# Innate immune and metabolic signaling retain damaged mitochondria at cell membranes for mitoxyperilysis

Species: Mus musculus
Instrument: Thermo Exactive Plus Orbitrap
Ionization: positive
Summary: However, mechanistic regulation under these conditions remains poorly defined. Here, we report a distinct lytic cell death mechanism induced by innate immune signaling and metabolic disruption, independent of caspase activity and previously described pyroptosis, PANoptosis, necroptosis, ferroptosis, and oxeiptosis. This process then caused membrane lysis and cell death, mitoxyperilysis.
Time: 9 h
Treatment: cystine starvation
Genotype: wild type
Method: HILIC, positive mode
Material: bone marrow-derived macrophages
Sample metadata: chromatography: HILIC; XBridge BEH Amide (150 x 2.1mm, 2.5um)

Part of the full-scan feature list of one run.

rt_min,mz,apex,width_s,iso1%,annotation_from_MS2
15.17,82.945,7.8e7,25,-,
15.17,198.862,2.7e7,23,-,
15.17,256.820,2.6e7,23,-,
15.17,254.823,2.0e7,23,-,
15.17,396.781,1.9e7,9,-,
15.17,454.740,1.4e7,9,-,
15.17,258.817,1.3e7,23,-,
15.17,456.737,1.1e7,9,-,
15.17,138.906,8.9e6,23,-,
15.17,514.696,8.7e6,9,-,
15.17,200.859,8.6e6,23,-,
15.17,512.699,8.2e6,9,-,
15.17,452.743,7.3e6,9,-,
15.17,140.903,7.0e6,23,-,
15.17,572.654,5.5e6,9,-,
15.17,458.734,5.1e6,9,-,
15.17,376.731,3.6e6,20,-,
15.17,510.702,3.5e6,11,-,
15.20,220.909,6.9e7,9,2,
15.20,338.823,1.8e7,9,-,
15.20,280.864,1.7e7,7,-,
15.20,278.867,1.7e7,9,-,
15.20,336.826,1.4e7,9,-,
15.20,398.778,1.3e7,9,-,
15.20,394.784,1.3e7,9,-,
15.20,340.820,8.7e6,9,-,
15.20,478.784,8.4e6,7,-,
15.20,224.903,7.4e6,9,-,
15.20,536.743,6.5e6,7,-,
15.20,480.782,5.5e6,7,-,
15.20,538.741,5.4e6,7,-,
15.20,476.787,5.1e6,7,-,
15.20,282.861,5.1e6,7,-,
15.20,596.698,4.7e6,7,-,
15.20,594.701,4.4e6,7,-,
15.20,654.656,4.1e6,7,-,
15.20,400.775,3.9e6,9,-,
15.20,534.746,3.7e6,7,-,
15.24,244.953,2.2e8,9,4,
15.24,140.068,4.7e7,7,5,
15.24,384.915,2.3e7,9,-,
15.24,302.912,1.8e7,7,-,
15.24,466.918,1.7e7,7,-,
15.24,442.873,1.6e7,7,-,
15.24,386.912,1.5e7,9,-,
15.24,304.909,1.2e7,7,-,
15.24,468.915,1.1e7,7,-,
15.24,362.867,1.1e7,7,-,
15.24,162.951,1.1e7,9,-,
15.24,548.921,8.7e6,7,-,
15.24,230.938,7.2e6,7,-,
15.24,550.918,5.6e6,7,-,
15.24,164.948,3.5e6,11,-,
15.28,490.962,3.4e7,18,11,
15.28,408.959,3.3e7,16,8,
15.28,186.118,2.9e7,204,-,
15.28,326.956,1.8e7,11,6,
15.28,254.982,8.9e6,22,-,
15.28,194.022,5.4e6,13,5,
15.28,794.928,4.7e6,7,25,
15.28,630.923,4.6e6,9,-,
15.28,712.925,4.3e6,7,21,
15.28,358.027,3.7e6,13,8,
15.32,572.965,2.2e7,16,14,
15.32,654.967,1.9e7,16,14,
15.32,736.970,1.6e7,16,20,
15.32,818.973,1.3e7,18,-,
15.32,820.969,3.6e6,18,21,
15.32,418.988,3.4e6,20,-,
15.39,789.993,3.6e6,16,46,
15.39,830.995,3.5e6,16,52,
15.47,843.016,3.7e7,20,22,
15.47,226.105,1.3e7,9,11,
15.47,762.017,9.3e6,20,24,
15.47,802.015,7.2e6,16,-,
15.47,308.107,6.1e6,9,12,
15.47,233.087,5.6e6,9,-,
15.47,884.018,4.7e6,16,-,
15.50,263.097,5.5e6,9,-,
15.50,345.100,5.2e6,9,-,
15.50,241.115,4.9e6,9,-,
15.50,720.013,3.7e6,18,50,
15.54,572.064,1.1e7,13,16,
15.54,654.067,5.6e6,13,19,
15.54,736.069,3.9e6,11,22,
15.58,162.050,4.9e7,13,6,
15.58,326.055,3.6e7,13,9,
15.58,490.062,1.1e7,13,15,
15.58,408.058,7.2e6,13,14,
15.58,244.053,4.9e6,13,9,
15.58,390.050,3.8e6,20,-,
15.58,247.102,3.8e6,9,8,
15.61,226.045,9.3e6,16,10,
15.61,391.049,5.7e6,11,-,
15.61,637.057,4.5e6,11,22,
15.65,169.986,2.1e8,9,2,
15.65,333.991,1.0e8,11,7,
15.65,148.004,5.8e7,9,2,
15.65,580.000,5.7e7,11,14,
15.65,497.997,4.8e7,11,9,
15.65,251.988,4.8e7,9,5,
15.65,415.994,4.5e7,11,9,
15.65,662.002,2.5e7,11,16,
15.65,644.993,2.2e7,9,13,
15.65,398.984,1.8e7,9,-,
15.65,744.005,1.8e7,13,18,
15.65,480.988,1.6e7,9,6,
15.65,562.990,1.6e7,9,-,
15.65,316.981,1.6e7,9,-,
15.65,826.007,1.2e7,13,21,
15.65,726.995,9.6e6,9,21,
15.65,808.998,7.0e6,9,22,
15.65,709.985,6.2e6,9,-,
15.65,545.982,4.9e6,9,-,
15.65,891.000,4.3e6,9,23,
15.72,205.068,2.8e7,9,6,
15.76,226.105,2.6e7,9,9,
15.76,308.107,1.1e7,9,12,
15.76,204.123,6.4e6,9,11,
15.76,167.031,6.1e6,11,-,
15.80,160.034,1.1e7,11,6,
15.80,324.040,9.5e6,9,10,
15.87,243.095,6.3e6,11,-,
15.87,818.973,4.1e6,31,-,
15.91,268.998,5.5e8,58,-,
15.91,185.115,3.1e8,207,-,
15.91,516.010,2.7e7,31,-,
15.95,186.995,1.8e8,58,4,
15.95,680.014,1.5e7,29,25,
15.95,844.019,1.1e7,29,21,
15.99,433.003,1.9e8,31,11,
15.99,884.519,3.7e6,25,14,
16.03,515.007,1.9e8,31,-,
16.03,884.018,8.2e6,27,20,
16.03,517.012,5.3e6,31,15,
16.06,351.000,1.2e8,58,9,
16.06,597.009,1.1e8,31,15,
16.06,679.011,8.2e7,29,-,
16.06,761.013,5.9e7,29,20,
16.06,843.016,5.3e7,29,-,
16.06,270.001,3.8e7,58,18,
16.06,802.015,1.0e7,27,14,
16.06,720.013,6.4e6,27,-,
16.06,802.517,4.1e6,29,-,
16.06,843.517,4.0e6,27,14,
16.14,809.051,3.5e6,18,51,
16.17,611.080,5.7e7,15,17,
16.17,693.082,4.8e7,15,20,
16.17,775.085,2.3e7,15,21,
16.17,857.087,1.3e7,9,23,
16.17,734.084,4.0e6,7,-,
16.17,816.087,3.8e6,7,16,
16.21,529.078,5.9e7,13,14,
16.21,741.120,4.7e6,11,34,
16.21,823.122,3.7e6,11,53,
16.25,261.087,1.9e9,9,8,C8H18N2O4S [M+Na]+
16.25,283.069,5.4e8,9,9,
16.25,365.072,1.5e8,13,10,
16.25,499.186,1.3e8,9,17,
16.25,447.075,1.1e8,13,13,
16.25,543.150,9.9e7,9,13,
16.25,239.105,8.5e7,9,8,4-(2-Hydroxyethyl)-1-piperazineethanesulfonic acid; C8H18N2O4S [M+H]+
16.25,625.151,7.5e7,9,15,
16.25,521.168,6.9e7,9,17,
16.25,707.154,5.6e7,9,21,
16.25,803.228,3.9e7,9,28,
16.25,789.156,3.9e7,9,24,
16.25,871.159,2.4e7,11,28,
16.25,885.231,2.2e7,9,32,
16.25,781.246,2.0e7,9,31,
16.25,262.085,1.2e7,9,-,
16.25,666.153,1.0e7,9,23,
16.25,262.087,9.0e6,9,-,
16.25,423.212,7.5e6,9,12,
16.25,302.113,7.0e6,9,13,
16.25,748.154,6.8e6,9,54,
16.25,837.193,6.4e6,9,31,
16.25,796.192,6.3e6,9,59,
16.25,618.116,5.3e6,9,38,
16.25,755.190,5.3e6,9,57,
16.25,830.158,5.2e6,9,56,
16.25,714.190,5.1e6,9,56,
16.25,543.651,5.1e6,9,-,
16.25,700.118,4.7e6,11,52,
16.25,659.117,4.5e6,11,58,
16.25,666.655,4.1e6,9,57,
16.25,878.194,4.0e6,9,65,
16.25,584.151,3.9e6,9,42,
16.25,577.115,3.8e6,9,35,
16.25,707.655,3.6e6,9,24,
16.25,789.658,3.5e6,9,-,
16.25,673.189,3.5e6,9,75,
16.28,782.121,4.5e6,11,21,
16.43,219.071,4.7e6,11,9,
16.47,244.953,1.1e7,45,-,
16.47,490.962,5.8e6,41,10,
16.47,408.959,5.1e6,47,-,
16.47,572.965,4.2e6,41,13,
16.47,246.950,4.0e6,45,-,
16.59,884.519,4.3e6,39,17,
16.59,843.517,4.3e6,43,-,
16.62,515.007,2.0e8,173,-,
16.62,597.009,1.1e8,176,16,
16.62,679.011,8.7e7,169,17,
16.62,761.013,6.3e7,167,-,
16.62,843.016,5.3e7,45,-,
16.62,802.015,9.6e6,43,50,
16.62,884.018,9.1e6,39,20,
16.66,517.011,6.0e6,173,-,
16.78,516.010,2.6e7,173,-,
16.78,762.017,1.2e7,167,-,
16.78,317.996,1.1e7,11,6,
16.78,153.991,7.5e6,11,-,
16.78,564.005,7.0e6,11,12,
16.78,720.013,5.8e6,43,-,
16.78,482.002,5.6e6,11,10,
16.78,235.993,4.3e6,11,-,
16.78,399.999,3.6e6,9,12,
16.81,105.995,5.3e6,214,-,
16.81,599.014,4.1e6,171,-,
16.96,298.024,1.5e7,11,7,
16.96,544.034,6.1e6,11,15,
16.96,462.030,4.6e6,11,13,
17.04,134.019,1.3e7,16,3,
17.08,176.040,1.7e8,11,5,
17.08,154.058,1.5e8,11,5,
17.08,136.048,1.5e8,11,4,
17.08,340.046,8.0e7,11,8,
17.08,586.055,4.8e7,11,14,
17.08,504.052,4.2e7,11,13,
17.08,258.043,3.7e7,11,6,
17.08,132.077,3.6e7,11,4,
17.08,422.049,3.3e7,11,10,
17.08,668.057,2.2e7,11,19,
17.08,750.058,1.8e7,11,18,
17.08,411.094,1.8e7,11,11,
17.08,329.091,1.6e7,11,7,
17.08,832.062,1.2e7,11,18,
17.08,575.100,1.1e7,11,17,
17.08,657.102,1.1e7,11,18,
17.08,493.097,8.6e6,11,9,
17.08,307.109,8.6e6,9,-,
17.08,482.143,4.4e6,9,-,
17.08,739.105,4.2e6,11,28,
17.08,158.030,3.9e6,11,-,
17.08,796.537,3.9e6,11,14,
17.08,285.127,3.6e6,9,-,
17.19,184.094,1.6e7,11,-,
17.22,844.019,1.1e7,164,-,
17.22,884.018,7.7e6,47,-,
17.34,164.029,1.8e7,20,5,
17.34,328.034,1.6e7,20,10,
17.34,492.041,5.7e6,20,14,
17.38,574.043,6.5e6,23,19,
17.38,656.046,4.0e6,20,17,
17.41,406.131,6.9e7,11,15,Gal.beta.1-4GlcNAc; C14H25NO11 [M+Na]+
17.41,410.037,3.9e6,20,13,
17.45,298.024,1.6e7,11,5,
17.45,134.019,1.0e7,11,4,
17.45,544.034,8.9e6,11,15,
17.45,462.030,6.8e6,11,12,
17.45,626.035,4.5e6,11,20,
17.45,380.027,4.2e6,11,8,
17.45,708.037,3.5e6,11,21,
17.49,612.019,7.7e6,14,15,
17.52,284.008,3.0e7,14,6,
17.52,530.018,1.3e7,14,15,
17.52,120.003,1.3e7,14,2,
17.52,448.014,1.0e7,14,10,
17.52,694.022,6.3e6,14,16,
17.52,776.024,5.1e6,14,20,
17.52,366.011,4.2e6,14,11,
17.64,374.036,4.1e6,11,-,
17.64,352.054,3.8e6,9,7,
17.68,214.006,5.0e6,9,-,
17.68,296.008,4.2e6,9,-,
17.75,104.107,3.7e8,11,0,C5H14NO+
17.75,280.091,1.7e8,11,9,C8H20NO6P [M+Na]+
17.75,362.094,4.3e7,11,10,
17.75,105.110,2.0e7,11,2,
17.75,537.194,1.6e7,9,18,C16H40N2NaO12P2+
17.75,526.101,1.0e7,11,14,
17.75,444.097,9.5e6,11,13,
17.75,608.103,6.2e6,11,15,
17.75,258.109,4.8e6,11,-,
17.75,207.206,4.1e6,9,-,
17.75,690.104,3.9e6,11,18,
17.75,296.065,3.6e6,11,-,
17.75,198.974,3.5e6,11,-,
17.79,302.073,6.7e6,11,8,
17.86,191.040,7.3e6,13,6,
17.86,355.045,3.8e6,13,9,
17.90,164.930,3.2e7,27,-,
17.90,350.917,1.1e7,27,5,
17.90,246.932,9.7e6,27,-,
17.90,268.914,9.1e6,27,-,
17.90,555.966,7.9e6,61,-,
17.90,596.968,6.9e6,58,11,
17.90,678.928,6.1e6,29,13,
17.90,186.912,6.0e6,27,-,
17.90,596.926,6.0e6,29,9,
17.90,678.970,5.7e6,31,11,
17.90,514.966,5.6e6,31,9,
17.90,492.941,4.9e6,29,8,
17.90,719.971,4.2e6,31,17,
17.90,760.930,4.2e6,31,19,
17.90,514.924,4.1e6,29,-,
17.90,432.920,4.0e6,25,7,
17.90,574.944,3.7e6,29,11,
17.90,760.973,3.5e6,54,-,
17.94,142.948,7.2e6,25,-,
17.94,328.935,6.4e6,29,-,
17.94,637.968,6.1e6,61,10,
17.97,314.019,1.5e7,16,8,
17.97,150.014,1.5e7,18,-,
18.01,560.028,5.6e6,16,13,
18.01,478.025,4.8e6,16,12,
18.01,396.022,3.6e6,13,13,
18.05,260.026,5.7e6,9,-,
18.05,424.032,4.4e6,9,-,
18.05,238.045,3.7e6,9,-,
18.31,164.920,1.7e7,9,-,
18.31,246.923,7.0e6,9,-,
18.31,328.926,6.8e6,9,-,
18.31,410.929,5.1e6,9,-,
18.31,626.973,4.8e6,9,-,
18.31,585.972,4.7e6,9,9,
18.31,492.932,3.7e6,9,11,
18.39,203.052,4.1e6,9,-,
18.39,365.104,3.7e6,16,13,
18.72,433.003,2.0e8,183,11,
18.91,268.998,6.2e8,196,7,
18.91,351.000,1.4e8,189,9,
18.99,186.995,2.0e8,198,4,
19.18,104.992,2.2e8,212,-,
19.29,568.183,6.9e6,20,24,
19.32,453.980,3.5e6,25,10,
19.44,289.974,7.3e6,32,4,
19.48,371.977,5.1e6,32,6,
19.51,207.972,1.7e7,37,2,
19.51,278.953,7.0e6,18,5,
19.51,360.956,5.2e6,16,8,
19.55,185.990,1.2e7,44,-,
19.55,164.008,5.9e6,58,4,
19.63,613.157,1.1e7,9,18,
19.63,635.139,1.1e7,9,20,
19.63,657.121,7.1e6,9,19,
19.63,307.082,6.7e6,9,24,
19.63,679.102,5.7e6,9,22,
19.67,262.150,5.4e6,14,10,
19.78,276.166,3.6e6,14,13,C10H22N5O4+
19.82,771.261,7.3e6,9,32,
19.90,234.144,7.4e6,14,8,
19.90,256.126,3.6e6,14,10,
20.05,228.037,1.0e7,26,5,
20.05,310.039,5.5e6,23,8,
20.09,275.171,8.2e6,12,10,
20.09,297.152,3.5e6,12,10,
20.29,770.277,6.0e6,10,31,
20.29,197.001,3.6e6,61,2,
20.37,262.150,9.9e6,17,9,
20.41,206.055,2.1e7,54,6,
20.41,218.149,1.1e7,14,9,C9H20N3O3+
20.41,232.140,4.5e6,17,8,
20.41,142.026,3.5e6,111,3,
20.45,131.118,5.4e6,12,6,C6H15N2O+
20.52,730.235,3.9e6,17,26,C26H45NNaO21+
20.56,184.073,6.7e7,43,5,C5H15NO4P+
20.60,246.155,5.7e7,14,10,C9H20N5O3+
20.60,658.339,6.9e6,12,97,
20.60,289.161,5.0e6,14,9,
20.64,74.096,6.9e6,159,-,
20.68,155.974,8.3e6,66,2,
20.72,275.171,8.2e6,14,12,
20.72,234.144,6.4e6,14,9,
20.80,204.134,7.7e6,14,8,
20.88,218.149,5.0e7,14,10,C9H20N3O3+
20.88,240.131,6.4e6,14,11,C9H19N3NaO3+
21.00,261.155,6.0e6,12,9,C10H21N4O4+
21.08,155.974,9.5e6,36,4,
21.08,197.001,3.9e6,36,6,
21.52,232.140,7.8e6,19,8,C8H18N5O3+
21.60,156.077,6.8e6,103,-,histidine; C6H9N3O2 [M+H]+
21.64,204.134,3.6e7,15,9,
22.00,399.143,7.2e6,43,14,S-adenosyl-L-methionine; C15H22N6O5S [M+H]+
22.00,203.150,5.6e6,41,8,
22.09,260.196,1.1e7,10,12,C12H26N3O3+
22.17,246.181,7.1e6,10,11,C11H24N3O3+
22.33,161.128,1.2e7,14,7,
22.33,144.102,7.0e6,14,7,C7H14NO2+
22.33,157.170,4.1e6,34,10,4-Amino-2;2;6;6-tetramethylpyridine; C9H20N2 [M+H]+
22.37,189.159,6.3e6,26,9,C9H21N2O2+
22.45,147.113,3.9e7,19,0,
22.45,130.086,2.8e7,19,7,C6H12NO2+
22.45,169.095,4.7e6,21,5,
22.45,84.081,3.7e6,21,6,
22.49,175.119,1.7e8,26,7,Arginine; C6H14N4O2 [M+H]+
22.49,130.097,5.7e6,26,5,
22.80,325.159,2.3e7,17,14,
22.80,347.141,3.8e6,17,12,C12H24N2NaO8+
